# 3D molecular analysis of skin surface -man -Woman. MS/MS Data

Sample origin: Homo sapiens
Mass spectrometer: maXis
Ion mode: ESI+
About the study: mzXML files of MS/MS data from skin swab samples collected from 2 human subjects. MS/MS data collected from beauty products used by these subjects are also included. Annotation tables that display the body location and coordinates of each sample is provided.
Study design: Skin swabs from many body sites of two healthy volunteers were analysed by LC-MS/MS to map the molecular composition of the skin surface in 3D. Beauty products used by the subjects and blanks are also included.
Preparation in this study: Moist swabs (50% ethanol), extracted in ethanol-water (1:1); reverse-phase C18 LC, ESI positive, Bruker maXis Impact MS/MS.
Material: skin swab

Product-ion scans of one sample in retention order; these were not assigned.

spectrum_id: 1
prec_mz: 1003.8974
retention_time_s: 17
msms:
- [195.1031, 121]
- [341.9235, 91]
- [401.3008, 26]
- [402.0786, 26]
- [549.7416, 165]
- [563.7667, 91]
- [603.5580, 26]
- [770.4695, 208]
- [789.8730, 160]
- [812.8392, 165]
- [842.6898, 100]
- [943.9883, 1000]
- [944.0788, 117]
- [944.9838, 165]
- [945.0034, 242]
- [946.0364, 65]
- [948.9827, 117]

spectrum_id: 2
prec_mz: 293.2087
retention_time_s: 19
msms:
- [137.8840, 128]
- [140.1080, 98]
- [143.9307, 105]
- [159.8263, 128]
- [160.0679, 118]
- [160.1359, 1000]
- [161.1488, 130]
- [208.0553, 90]
- [219.1407, 93]
- [220.9916, 80]
- [224.8689, 95]
- [227.1695, 95]
- [235.0467, 108]
- [270.8932, 128]
- [273.2105, 105]
- [274.2245, 85]
- [283.3011, 80]
- [291.1590, 95]

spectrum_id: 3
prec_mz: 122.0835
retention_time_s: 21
msms:
- [88.7647, 1000]
- [104.6506, 945]

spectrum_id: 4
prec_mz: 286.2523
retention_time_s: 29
msms:
- [98.1019, 722]
- [113.0657, 315]
- [144.1099, 741]
- [192.9799, 667]
- [215.1997, 722]
- [229.0180, 1000]
- [230.9464, 796]
- [243.2260, 704]
- [245.0169, 722]
- [252.1228, 741]
- [275.9344, 833]

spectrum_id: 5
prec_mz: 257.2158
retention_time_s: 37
msms:
- [89.9612, 771]
- [93.0754, 951]
- [98.1100, 984]
- [139.1139, 869]
- [149.0392, 656]
- [154.9117, 771]
- [163.1495, 737]
- [169.1669, 836]
- [171.1214, 771]
- [178.9479, 656]
- [187.1127, 902]
- [187.1807, 820]
- [189.0174, 803]
- [195.1898, 1000]
- [205.1271, 820]
- [240.1515, 688]
- [245.9028, 754]
- [255.2262, 853]

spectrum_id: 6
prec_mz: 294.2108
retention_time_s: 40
msms:
- [95.1293, 68]
- [96.9839, 66]
- [101.0628, 62]
- [111.0460, 78]
- [112.0843, 80]
- [124.1190, 68]
- [135.0462, 66]
- [143.1277, 71]
- [158.1232, 80]
- [160.1356, 1000]
- [161.0770, 78]
- [161.1373, 100]
- [161.1654, 62]
- [180.9580, 77]
- [205.0074, 62]
- [222.0437, 62]
- [229.8384, 68]
- [253.0817, 98]

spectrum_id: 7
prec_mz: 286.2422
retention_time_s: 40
msms:
- [112.0337, 1000]
- [146.1214, 676]
- [150.0661, 912]
- [159.1533, 206]
- [163.0402, 735]
- [164.1474, 647]
- [181.0892, 808]
- [195.0564, 426]
- [195.1287, 471]
- [227.0173, 617]
- [228.0048, 515]
- [229.2113, 559]
- [230.2157, 250]
- [242.9845, 485]
- [243.2359, 485]
- [248.9861, 529]
- [257.0256, 735]
- [268.2738, 941]

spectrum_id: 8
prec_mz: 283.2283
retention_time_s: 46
msms:
- [100.9948, 376]
- [103.0792, 419]
- [115.0552, 430]
- [117.0919, 430]
- [121.1114, 548]
- [159.1483, 505]
- [161.9850, 398]
- [177.1583, 538]
- [181.1776, 430]
- [190.9347, 398]
- [193.0385, 398]
- [218.0147, 677]
- [229.2144, 538]
- [247.2403, 376]
- [248.2081, 634]
- [255.0325, 441]
- [260.1425, 495]
- [265.2628, 1000]

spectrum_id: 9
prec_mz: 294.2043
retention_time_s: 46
msms:
- [119.0074, 104]
- [135.0809, 158]
- [142.1320, 124]
- [151.1578, 104]
- [160.1346, 1000]
- [161.0266, 37]
- [161.1380, 110]
- [177.9936, 71]
- [203.0264, 107]
- [209.1223, 102]
- [221.0309, 34]
- [236.1564, 158]
- [253.0502, 34]
- [274.2387, 82]

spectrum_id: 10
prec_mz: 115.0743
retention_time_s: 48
msms:
- [95.4439, 1000]

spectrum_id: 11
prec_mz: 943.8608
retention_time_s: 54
msms:
- [146.0011, 107]
- [185.0063, 857]
- [240.8272, 715]
- [352.3499, 107]
- [357.0195, 554]
- [501.8481, 446]
- [602.5480, 1000]
- [646.9076, 857]
- [654.2164, 107]
- [761.3350, 822]
- [769.3781, 518]
- [825.0392, 715]

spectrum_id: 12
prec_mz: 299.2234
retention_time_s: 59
msms:
- [120.9121, 306]
- [170.1932, 369]
- [202.1906, 369]
- [211.9458, 270]
- [214.8907, 279]
- [226.9961, 297]
- [239.2424, 423]
- [240.2407, 306]
- [243.9997, 333]
- [253.2746, 585]
- [257.0892, 306]
- [257.2464, 1000]
- [258.2589, 631]
- [259.0135, 414]
- [274.8846, 351]
- [275.2675, 351]
- [283.1578, 243]
- [283.8615, 333]

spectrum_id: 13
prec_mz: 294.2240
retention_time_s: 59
msms:
- [141.1112, 197]
- [142.1245, 189]
- [143.1252, 150]
- [160.1375, 1000]
- [161.1349, 180]
- [198.8823, 185]
- [233.1110, 129]
- [235.1632, 159]
- [251.2266, 236]
- [257.2423, 146]
- [264.1534, 223]
- [274.2087, 172]
- [276.9075, 155]

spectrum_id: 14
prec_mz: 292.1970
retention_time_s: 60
msms:
- [101.0767, 140]
- [118.0411, 170]
- [142.1297, 230]
- [160.1373, 1000]
- [192.9692, 255]
- [230.8923, 235]
- [258.2903, 30]
- [273.2176, 740]
- [274.2153, 185]

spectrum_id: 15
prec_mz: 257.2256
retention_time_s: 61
msms:
- [119.0159, 1000]
- [135.1177, 672]
- [137.1376, 672]
- [145.1199, 672]
- [146.9933, 758]
- [149.1362, 879]
- [153.0300, 879]
- [165.0049, 707]
- [183.9061, 431]
- [198.9776, 569]
- [215.1999, 776]
- [219.2177, 776]
- [229.9316, 534]
- [239.2362, 707]
- [255.0797, 586]

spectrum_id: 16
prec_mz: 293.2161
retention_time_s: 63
msms:
- [102.0935, 233]
- [107.0913, 250]
- [136.1560, 172]
- [140.1060, 211]
- [141.1088, 83]
- [142.1199, 72]
- [160.1034, 267]
- [160.1362, 1000]
- [161.1429, 350]
- [201.0038, 183]
- [218.8879, 178]
- [262.0778, 200]
- [273.2116, 450]
- [279.8557, 33]
- [291.1188, 206]

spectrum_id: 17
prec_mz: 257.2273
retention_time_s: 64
msms:
- [134.9490, 636]
- [145.1344, 697]
- [150.9180, 1000]
- [159.0678, 454]
- [159.1406, 772]
- [163.8415, 621]
- [166.1009, 545]
- [166.8994, 288]
- [167.1412, 212]
- [185.8435, 500]
- [193.0051, 606]
- [202.1878, 333]
- [214.9111, 439]
- [219.0264, 394]
- [219.2091, 485]

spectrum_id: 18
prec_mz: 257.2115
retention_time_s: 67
msms:
- [88.9243, 911]
- [89.0801, 786]
- [97.8559, 1000]
- [103.0770, 911]
- [108.0924, 947]
- [117.0896, 732]
- [131.1093, 750]
- [145.9434, 768]
- [146.1237, 929]
- [148.1222, 839]
- [173.1551, 679]
- [187.1725, 696]
- [194.1236, 714]
- [195.9244, 857]
- [223.0470, 750]
- [237.1295, 822]
- [241.2288, 732]
- [242.8386, 804]

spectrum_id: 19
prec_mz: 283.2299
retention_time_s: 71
msms:
- [115.9575, 618]
- [133.0898, 800]
- [147.9865, 836]
- [157.1186, 764]
- [171.1446, 764]
- [177.1315, 655]
- [193.7687, 545]
- [194.0042, 800]
- [194.9533, 527]
- [198.0552, 964]
- [206.9835, 563]
- [215.2030, 818]
- [238.7624, 563]
- [239.0176, 673]
- [243.2358, 709]
- [265.1146, 655]
- [267.2379, 618]
- [274.8052, 1000]

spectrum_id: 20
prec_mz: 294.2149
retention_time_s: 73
msms:
- [115.9617, 84]
- [139.0081, 209]
- [143.1346, 274]
- [149.1337, 219]
- [149.1507, 112]
- [159.9246, 209]
- [160.0882, 191]
- [160.1343, 1000]
- [161.1353, 181]
- [162.1417, 242]
- [192.8971, 209]
- [216.9285, 228]
- [246.8894, 79]
- [274.2216, 191]
- [291.8831, 93]

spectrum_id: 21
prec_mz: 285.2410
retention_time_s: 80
msms:
- [104.0815, 914]
- [111.1003, 707]
- [112.0335, 1000]
- [113.0679, 793]
- [117.0873, 828]
- [125.1029, 897]
- [145.1294, 741]
- [167.1461, 793]
- [169.1226, 983]
- [173.1563, 759]
- [182.1938, 810]
- [190.9755, 966]
- [205.1866, 707]
- [227.2028, 724]
- [247.2360, 707]
- [250.9993, 810]
- [257.2517, 966]
- [265.2668, 707]

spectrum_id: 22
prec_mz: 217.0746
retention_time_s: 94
msms:
- [156.9964, 855]
- [160.9202, 726]
- [165.0074, 1000]
- [191.8180, 97]
- [192.9994, 613]
- [195.0172, 548]
- [197.9908, 709]
- [215.0889, 548]

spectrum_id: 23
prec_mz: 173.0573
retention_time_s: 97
msms:
- [98.9553, 533]
- [110.0150, 800]
- [114.0264, 917]
- [118.9877, 1000]
- [119.0180, 784]
- [128.0288, 1000]
- [131.0614, 866]
- [136.9897, 767]
- [153.9471, 600]
- [154.0903, 533]
- [156.0305, 566]
- [156.9740, 500]
- [158.0054, 233]
- [171.0821, 583]

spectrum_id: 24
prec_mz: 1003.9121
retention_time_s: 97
msms:
- [434.9792, 92]
- [513.0678, 115]
- [571.8761, 161]
- [596.6854, 23]
- [614.8458, 92]
- [622.9846, 115]
- [730.0304, 23]
- [781.3461, 123]
- [791.2171, 115]
- [853.7549, 161]
- [868.2357, 207]
- [885.7380, 54]
- [934.1340, 65]
- [943.9814, 1000]
- [944.9872, 326]
- [946.0133, 119]
- [946.6132, 92]
- [969.5200, 69]

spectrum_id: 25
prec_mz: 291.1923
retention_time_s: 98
msms:
- [127.1006, 288]
- [136.1188, 400]
- [138.9283, 219]
- [143.0942, 213]
- [146.1212, 281]
- [160.1365, 1000]
- [161.1348, 213]
- [173.0162, 256]
- [232.8314, 200]
- [233.0804, 319]
- [242.8756, 94]
- [272.2940, 175]
- [273.2112, 331]
- [274.2249, 181]
- [289.2205, 238]

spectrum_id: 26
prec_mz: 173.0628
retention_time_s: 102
msms:
- [81.0691, 429]
- [106.9945, 911]
- [131.9377, 696]
- [132.0063, 1000]
- [149.1679, 107]
- [154.1423, 714]
- [156.1027, 786]
- [158.1158, 768]
- [161.9063, 375]

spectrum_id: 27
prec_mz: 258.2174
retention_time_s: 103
msms:
- [103.0811, 803]
- [150.9204, 643]
- [154.1324, 732]
- [165.1635, 678]
- [166.9765, 678]
- [180.9177, 839]
- [197.0820, 607]
- [198.1898, 607]
- [201.1845, 607]
- [218.9440, 571]
- [218.9852, 553]
- [235.9665, 714]
- [240.0157, 304]
- [240.1575, 1000]
- [240.9445, 875]
- [240.9754, 803]
- [241.1700, 786]

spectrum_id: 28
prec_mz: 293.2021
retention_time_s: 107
msms:
- [97.0545, 116]
- [112.0737, 101]
- [127.1030, 129]
- [134.1159, 101]
- [140.1203, 103]
- [142.1288, 139]
- [143.1372, 131]
- [149.0246, 111]
- [158.1182, 95]
- [160.1340, 1000]
- [161.0492, 70]
- [161.1376, 129]
- [185.0470, 113]
- [233.0838, 150]
- [234.9865, 111]
- [258.9497, 108]
- [259.1675, 90]
- [273.2227, 353]

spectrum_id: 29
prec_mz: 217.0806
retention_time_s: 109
msms:
- [150.1807, 783]
- [174.9878, 609]
- [177.1582, 130]
- [193.0037, 1000]
- [215.0951, 848]

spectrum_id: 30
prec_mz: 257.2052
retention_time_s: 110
msms:
- [103.0835, 1000]
- [149.1388, 615]
- [164.9182, 481]
- [173.1552, 1000]
- [174.0283, 115]
- [177.9590, 884]
- [187.9684, 731]
- [188.1758, 923]
- [215.9130, 519]
- [237.0255, 615]
- [237.2216, 692]

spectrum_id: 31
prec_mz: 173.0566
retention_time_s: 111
msms:
- [76.9292, 107]
- [111.1172, 572]
- [113.0639, 929]
- [114.0966, 893]
- [114.9463, 893]
- [115.0487, 482]
- [125.0452, 339]
- [132.0018, 214]
- [153.0892, 1000]
- [153.1311, 572]
- [154.1325, 679]
- [154.9612, 500]
- [154.9835, 804]
- [155.0702, 750]
- [155.9711, 947]
- [156.9692, 607]
- [166.1061, 821]

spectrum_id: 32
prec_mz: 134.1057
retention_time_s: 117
msms:
- [95.0381, 493]
- [98.9832, 1000]
- [132.1162, 391]

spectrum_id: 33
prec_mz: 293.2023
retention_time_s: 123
msms:
- [79.9213, 84]
- [102.0958, 104]
- [131.8398, 93]
- [140.1063, 88]
- [158.1209, 161]
- [160.1351, 1000]
- [160.1718, 110]
- [161.1416, 300]
- [218.0003, 75]
- [237.1453, 84]
- [248.9111, 108]
- [249.0399, 77]
- [249.1498, 95]
- [256.1717, 71]
- [256.8792, 113]
- [273.2198, 113]
- [274.2225, 68]
- [291.1875, 64]

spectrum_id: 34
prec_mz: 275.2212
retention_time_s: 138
msms:
- [100.9909, 288]
- [140.1086, 408]
- [172.0182, 336]
- [180.9100, 248]
- [194.1267, 296]
- [224.8013, 152]
- [256.0474, 288]
- [257.1088, 376]
- [257.2549, 1000]
- [258.2588, 240]
- [273.1031, 336]
- [273.2117, 320]
- [273.2545, 272]
- [275.2185, 344]

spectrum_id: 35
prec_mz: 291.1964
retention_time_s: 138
msms:
- [98.0668, 243]
- [107.0853, 197]
- [114.0947, 257]
- [117.0704, 124]
- [139.9838, 243]
- [141.0240, 229]
- [144.1032, 188]
- [152.0203, 211]
- [160.1324, 1000]
- [161.1391, 229]
- [161.9345, 55]
- [170.8744, 50]
- [201.9901, 211]
- [206.0261, 115]
- [269.1711, 73]
- [273.2201, 495]
- [289.1231, 206]

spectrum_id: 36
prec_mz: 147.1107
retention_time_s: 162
msms:
- [101.0850, 828]
- [102.0958, 535]
- [103.9601, 707]
- [105.9579, 483]
- [110.1004, 1000]
- [110.9770, 741]
- [118.0652, 638]
- [128.9744, 845]
- [129.1190, 1000]
- [130.0115, 724]

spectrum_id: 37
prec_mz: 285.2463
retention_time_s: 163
msms:
- [109.1067, 822]
- [115.0788, 1000]
- [125.1345, 661]
- [127.0808, 661]
- [129.0874, 804]
- [155.1845, 786]
- [161.9852, 893]
- [167.9065, 679]
- [173.0822, 804]
- [177.1135, 893]
- [195.1679, 697]
- [197.0629, 750]
- [242.9601, 804]
- [262.9942, 714]
- [265.2506, 750]
- [267.1379, 714]
- [267.2680, 732]
- [283.2322, 1000]

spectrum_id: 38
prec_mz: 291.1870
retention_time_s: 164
msms:
- [105.0096, 256]
- [124.1148, 188]
- [140.1125, 137]
- [160.0888, 154]
- [160.1348, 1000]
- [161.1404, 312]
- [174.9881, 115]
- [193.1853, 145]
- [202.9331, 158]
- [204.9565, 128]
- [215.0196, 188]
- [216.0538, 141]
- [235.0509, 150]
- [249.1216, 197]
- [271.2681, 184]
- [273.2206, 188]
- [274.1962, 158]
- [289.1030, 120]

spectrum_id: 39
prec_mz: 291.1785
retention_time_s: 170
msms:
- [80.9548, 101]
- [115.9580, 59]
- [130.9503, 35]
- [140.1089, 201]
- [146.1218, 272]
- [160.1363, 1000]
- [162.2109, 59]
- [169.0147, 207]
- [229.0704, 195]
- [229.9054, 177]
- [273.2216, 580]

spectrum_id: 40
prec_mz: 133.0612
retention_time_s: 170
msms:
- [92.0573, 267]
- [106.0584, 317]
- [111.0191, 342]
- [113.9662, 1000]
- [116.0502, 230]
- [116.0695, 75]
- [117.0470, 224]

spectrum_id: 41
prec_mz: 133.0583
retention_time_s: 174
msms:
- [98.0985, 907]
- [113.9655, 1000]
- [115.9644, 977]

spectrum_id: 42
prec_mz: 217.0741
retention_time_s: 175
msms:
- [107.0876, 1000]
- [111.1449, 912]
- [120.0018, 544]
- [123.1194, 737]
- [128.9903, 772]
- [176.9363, 281]
- [177.0078, 579]
- [183.0255, 281]
- [215.0811, 649]

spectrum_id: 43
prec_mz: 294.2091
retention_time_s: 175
msms:
- [142.1324, 57]
- [160.0965, 71]
- [160.1350, 1000]
- [161.1381, 177]
- [209.1170, 160]
- [230.9929, 131]
- [234.9628, 142]
- [235.0573, 106]
- [237.9339, 28]
- [254.9886, 46]
- [257.2529, 110]
- [262.0305, 188]
- [274.2097, 128]

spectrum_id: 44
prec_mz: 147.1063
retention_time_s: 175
msms:
- [98.0985, 200]
- [102.1000, 250]
- [110.9792, 400]
- [111.1092, 442]
- [112.9796, 400]
- [119.0707, 350]
- [120.1087, 475]
- [128.9542, 275]
- [129.0898, 133]
- [129.1149, 1000]
- [129.9866, 317]
- [130.0093, 333]
- [130.1069, 275]
- [131.0119, 175]
- [131.9634, 258]

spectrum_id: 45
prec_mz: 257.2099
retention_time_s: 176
msms:
- [97.1018, 881]
- [103.0765, 642]
- [135.0003, 507]
- [138.1419, 731]
- [141.1424, 90]
- [159.7970, 582]
- [163.1423, 612]
- [177.1640, 179]
- [191.9538, 582]
- [199.9452, 1000]
- [208.9846, 687]
- [211.9262, 403]
- [237.2222, 493]
- [239.1509, 552]
- [240.9947, 567]
- [247.7981, 284]
- [249.3008, 567]

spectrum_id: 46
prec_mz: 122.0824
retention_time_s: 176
msms:
- [93.0546, 755]
- [106.0686, 547]
- [107.0731, 792]
- [107.0896, 1000]
- [120.0170, 924]

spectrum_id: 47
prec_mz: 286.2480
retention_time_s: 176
msms:
- [103.0774, 600]
- [124.9365, 583]
- [148.9982, 583]
- [149.0201, 550]
- [149.1343, 616]
- [151.1483, 650]
- [228.2879, 733]
- [233.0601, 650]
- [265.1610, 567]
- [269.2563, 600]
- [281.0831, 1000]
- [284.2615, 800]
- [284.2950, 483]
- [286.2444, 683]

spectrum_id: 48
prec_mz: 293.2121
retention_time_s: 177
msms:
- [91.0385, 355]
- [91.9693, 306]
- [111.1196, 629]
- [159.8900, 339]
- [160.1391, 677]
- [161.1412, 774]
- [204.9765, 355]
- [213.9734, 936]
- [217.1081, 645]
- [217.9299, 597]
- [230.9957, 613]
- [235.9885, 726]
- [250.0837, 839]
- [253.1518, 435]
- [259.2001, 726]
- [269.0799, 565]
- [277.0043, 1000]
- [291.2284, 484]

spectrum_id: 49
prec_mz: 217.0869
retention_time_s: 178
msms:
- [115.1322, 981]
- [131.0049, 373]
- [141.0927, 784]
- [155.0284, 863]
- [158.9904, 804]
- [170.9734, 824]
- [176.9256, 1000]
- [192.9973, 628]

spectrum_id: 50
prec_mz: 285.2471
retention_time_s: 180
msms:
- [86.9429, 614]
- [109.1025, 529]
- [111.0462, 757]
- [117.0942, 557]
- [118.0976, 928]
- [131.1074, 543]
- [148.1226, 1000]
- [151.0039, 714]
- [151.1507, 700]
- [163.1523, 586]
- [199.8016, 771]
- [212.9906, 586]
- [215.1947, 672]
- [225.0671, 571]
- [243.2394, 628]
- [247.0936, 657]
- [247.2376, 657]
- [266.1047, 757]

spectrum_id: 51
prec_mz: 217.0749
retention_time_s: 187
msms:
- [87.1119, 786]
- [113.9611, 661]
- [119.9191, 696]
- [154.9890, 518]
- [159.0183, 518]
- [163.8243, 536]
- [174.0052, 928]
- [174.9989, 1000]
- [175.1174, 875]
- [200.9568, 571]
- [209.0308, 696]
- [212.0336, 286]

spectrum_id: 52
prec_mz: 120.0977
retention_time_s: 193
msms:
- [78.0188, 746]
- [107.0746, 1000]
- [111.0127, 582]

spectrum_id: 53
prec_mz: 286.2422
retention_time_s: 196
msms:
- [95.0869, 417]
- [116.1081, 820]
- [139.1308, 1000]
- [140.0665, 528]
- [147.0880, 584]
- [196.0087, 445]
- [198.0701, 667]
- [207.1391, 431]
- [212.0184, 528]
- [242.0370, 709]
- [242.9574, 709]
- [243.9199, 514]
- [244.9870, 500]
- [265.2552, 431]
- [265.8421, 153]

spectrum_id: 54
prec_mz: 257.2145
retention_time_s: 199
msms:
- [121.1008, 929]
- [123.0840, 768]
- [159.1386, 893]
- [173.0143, 607]
- [173.1557, 572]
- [179.9854, 572]
- [189.0180, 697]
- [193.1523, 715]
- [196.9988, 840]
- [203.0410, 875]
- [219.0713, 607]
- [220.1241, 625]
- [220.2215, 911]
- [236.0101, 661]
- [237.0301, 1000]
- [239.1498, 840]
- [255.1856, 589]
- [255.2333, 947]

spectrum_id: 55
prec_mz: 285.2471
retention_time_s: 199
msms:
- [95.8626, 661]
- [102.8937, 887]
- [106.0338, 925]
- [117.0921, 717]
- [132.1463, 434]
- [142.9139, 944]
- [193.9939, 1000]
- [214.1831, 661]
- [247.2505, 679]

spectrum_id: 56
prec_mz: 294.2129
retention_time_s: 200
msms:
- [102.0959, 181]
- [142.1228, 188]
- [160.1319, 1000]
- [161.0749, 115]
- [161.1353, 155]
- [175.9899, 112]
- [177.9170, 242]
- [208.8724, 144]
- [226.8710, 119]
- [243.9912, 231]
- [250.9784, 126]
- [261.0810, 148]
- [272.0194, 162]
- [274.2327, 155]
- [275.0869, 152]
- [278.2279, 123]
- [279.2313, 115]
- [284.0099, 191]

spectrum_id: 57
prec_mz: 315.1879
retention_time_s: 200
msms:
- [157.8383, 519]
- [158.1611, 722]
- [160.0965, 519]
- [201.9819, 1000]
- [208.2373, 278]
- [221.0817, 685]
- [257.1826, 278]
- [259.1330, 833]
- [268.2712, 500]
- [272.9326, 537]
- [291.9048, 592]
- [313.2136, 444]
- [313.2730, 852]

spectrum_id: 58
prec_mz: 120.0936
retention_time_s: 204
msms:
- [92.8896, 871]
- [103.9642, 759]
- [106.9476, 574]
- [108.9759, 629]
- [118.0847, 1000]
- [118.0998, 685]

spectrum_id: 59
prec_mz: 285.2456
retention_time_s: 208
msms:
- [113.0557, 625]
- [139.1119, 687]
- [145.1300, 781]
- [165.1691, 765]
- [181.1931, 844]
- [192.2020, 687]
- [201.1964, 672]
- [207.1447, 1000]
- [223.1992, 718]
- [223.9461, 937]
- [226.9309, 656]
- [242.9231, 750]
- [247.2471, 641]
- [265.2546, 812]
- [265.2809, 609]
- [276.0778, 812]
- [283.1520, 656]
- [283.2592, 609]

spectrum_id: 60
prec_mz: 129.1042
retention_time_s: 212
msms:
- [108.1031, 1000]
- [111.9708, 766]
- [127.0765, 830]
